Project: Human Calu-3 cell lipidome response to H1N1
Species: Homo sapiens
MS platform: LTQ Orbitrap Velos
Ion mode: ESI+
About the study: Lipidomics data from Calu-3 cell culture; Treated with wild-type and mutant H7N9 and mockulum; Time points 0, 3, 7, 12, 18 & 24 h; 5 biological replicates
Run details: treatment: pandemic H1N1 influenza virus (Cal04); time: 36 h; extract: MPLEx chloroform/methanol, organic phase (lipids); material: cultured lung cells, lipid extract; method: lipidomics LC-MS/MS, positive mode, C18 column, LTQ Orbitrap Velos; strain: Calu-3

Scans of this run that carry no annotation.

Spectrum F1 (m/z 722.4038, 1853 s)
# >70%
722.403
# 30-70%
532.270
# 10-30%
213.122
# <10%
184.071 191.140

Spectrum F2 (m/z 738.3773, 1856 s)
# >70%
548.257 694.342 695.331
# <10%
532.401 545.369 549.395 639.585 640.614 679.784 680.468 681.462 682.381 696.337 703.408 719.765 720.753 721.435 723.142

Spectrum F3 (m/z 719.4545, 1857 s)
# >70%
184.071
# 30-70%
191.140
# 10-30%
185.074 192.143
# <10%
135.079 193.146

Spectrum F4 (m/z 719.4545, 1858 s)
# >70%
702.393
# 10-30%
646.424
# <10%
184.025 191.212 192.080 500.442 533.508 534.336 645.586 700.811

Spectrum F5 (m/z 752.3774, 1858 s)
# >70%
752.377
# 30-70%
562.243
# 10-30%
530.254
# <10%
184.070 191.140 213.122 245.111 340.121 546.250 548.264 563.246 652.288 694.336 695.307 709.359

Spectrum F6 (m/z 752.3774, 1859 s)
# >70%
530.283 562.277
# 10-30%
546.342 563.293 695.367 709.410
# <10%
392.369 418.362 477.291 548.325 653.689 654.563 694.522 696.436 708.490 734.569 735.600 737.467

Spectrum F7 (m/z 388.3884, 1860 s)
# >70%
388.389
# 10-30%
91.053 296.327
# <10%
119.084

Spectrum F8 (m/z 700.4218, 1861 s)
# >70%
700.423
# 30-70%
482.254
# 10-30%
184.071 264.092
# <10%
154.814 164.915 191.140 201.122 231.939 337.263 346.388 418.685 443.200 484.925 509.283 578.578 580.317 609.495

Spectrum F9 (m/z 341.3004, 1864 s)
# >70%
341.300
# 10-30%
95.084 285.275
# <10%
97.100 103.074 109.100 111.115 117.089 123.115 125.131 135.115 137.131 151.146 187.167 201.182 215.197 249.254 267.264

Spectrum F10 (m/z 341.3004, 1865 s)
# >70%
285.213
# 30-70%
267.155
# 10-30%
81.074 97.076 109.137 111.032 123.090 249.205
# <10%
125.138 137.046 151.107 165.214 179.172 187.142 265.187 281.203 323.158 324.084

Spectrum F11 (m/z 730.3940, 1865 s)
# >70%
109.100 184.071 191.140 383.237
# 30-70%
155.104 205.119 207.135
# 10-30%
135.078 151.073 177.125 185.151 271.151 339.285
# <10%
119.084 125.094 242.147 524.268 687.284

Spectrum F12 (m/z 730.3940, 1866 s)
# >70%
383.366 674.413 702.511
# 30-70%
496.357 524.334 712.317
# 10-30%
184.099 396.267 399.285 497.348 510.482 515.423 553.424 645.249 656.449 670.533 686.215 713.359

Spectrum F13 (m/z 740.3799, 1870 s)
# >70%
740.373
# 30-70%
549.272
# 10-30%
548.264 550.263 723.466
# <10%
551.120 655.069 679.490 680.789 681.532 682.377 696.378 697.357 721.456 722.561

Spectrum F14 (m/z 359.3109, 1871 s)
# >70%
318.852
# 10-30%
268.297 269.962 328.847
# <10%
91.053 109.100 123.976 229.920 267.963 271.067 290.065 310.047 322.873 341.300

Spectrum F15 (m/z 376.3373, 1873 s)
# >70%
358.171 359.225
# 30-70%
287.968
# 10-30%
209.048 243.102 244.081 255.157 273.825 313.310 316.362 330.262 331.391 332.022
# <10%
208.042 213.115 234.824 267.279 344.369

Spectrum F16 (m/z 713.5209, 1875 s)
# >70%
685.449
# 30-70%
657.344 696.417
# 10-30%
325.263 523.420 528.409 601.142 628.570 653.468 655.396 695.524
# <10%
457.280 552.364 589.069 619.546 627.809 650.191 652.771

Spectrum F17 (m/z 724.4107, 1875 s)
# >70%
533.273
# 30-70%
213.122 214.125 532.270 534.276 724.410
# 10-30%
191.140
# <10%
135.079 149.094 192.144 215.128

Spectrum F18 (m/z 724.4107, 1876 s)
# >70%
533.286
# 30-70%
532.300 534.305
# <10%
213.071 364.219 626.720 639.177 664.505 706.345 707.415

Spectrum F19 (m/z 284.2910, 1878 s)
# >70%
266.226
# 30-70%
242.261 248.122 249.263 267.198
# 10-30%
95.131 97.066 172.139 186.115 197.923 223.010 224.088 225.131 228.955 239.171 268.972
# <10%
206.103 235.081

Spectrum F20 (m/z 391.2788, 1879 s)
# >70%
148.985 279.086
# 30-70%
113.086 261.078
# 10-30%
166.991
# <10%
71.099 251.024 373.348

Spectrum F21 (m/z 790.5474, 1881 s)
# >70%
605.539
# 30-70%
772.693
# 10-30%
184.188 731.643 773.601
# <10%
506.455 524.374 591.404 621.075 631.874 670.382 683.623 688.487 690.552 727.610 730.665 746.402 774.559

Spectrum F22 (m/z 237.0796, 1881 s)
# >70%
116.966 195.033
# 10-30%
134.977
# <10%
152.987 237.080

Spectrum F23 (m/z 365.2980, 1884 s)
# >70%
365.296
# <10%
91.052 95.084 109.027 109.099 121.100 123.115 126.926 137.131 140.879 159.113 185.039 203.049 224.975 266.997 307.269 312.756 347.244

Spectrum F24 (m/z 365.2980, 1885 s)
# >70%
347.227
# 30-70%
305.083
# 10-30%
307.211 323.124 329.313 348.257
# <10%
151.086 184.989 191.080 199.197 237.159 249.152 287.270 289.133 311.267 319.371 328.377 337.302

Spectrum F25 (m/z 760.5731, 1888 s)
# >70%
184.032
# 10-30%
742.711 743.606
# <10%
184.946 281.092 282.279 299.254 429.155 431.153 504.162 505.218 547.376 575.537 631.509 676.346 686.389 700.508 744.428

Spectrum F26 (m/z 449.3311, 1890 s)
# >70%
431.396
# 30-70%
389.374 393.243 432.272
# 10-30%
329.189 348.942 364.119 371.226 391.188 403.355 404.923 413.326 433.203
# <10%
176.936 221.213 321.364 393.866 421.189

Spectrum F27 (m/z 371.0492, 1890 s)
# >70%
195.033
# 10-30%
116.966 329.003
# <10%
159.013 192.895 268.946 310.992 353.039 371.049

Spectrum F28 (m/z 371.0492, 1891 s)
# >70%
259.173 328.992
# 30-70%
241.147 353.138 355.090
# 10-30%
129.072 147.037 195.098 311.132 354.381
# <10%
161.107 237.113 268.314 269.115 271.157 283.062 295.072 352.351

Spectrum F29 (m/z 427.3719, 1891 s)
# >70%
101.058 111.043
# 30-70%
129.053
# <10%
95.085 109.100 147.063 271.258 367.273 385.283 403.291

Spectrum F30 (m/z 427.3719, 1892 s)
# >70%
269.135
# 10-30%
128.943 287.159
# <10%
111.049 367.246 369.161 409.260 410.254
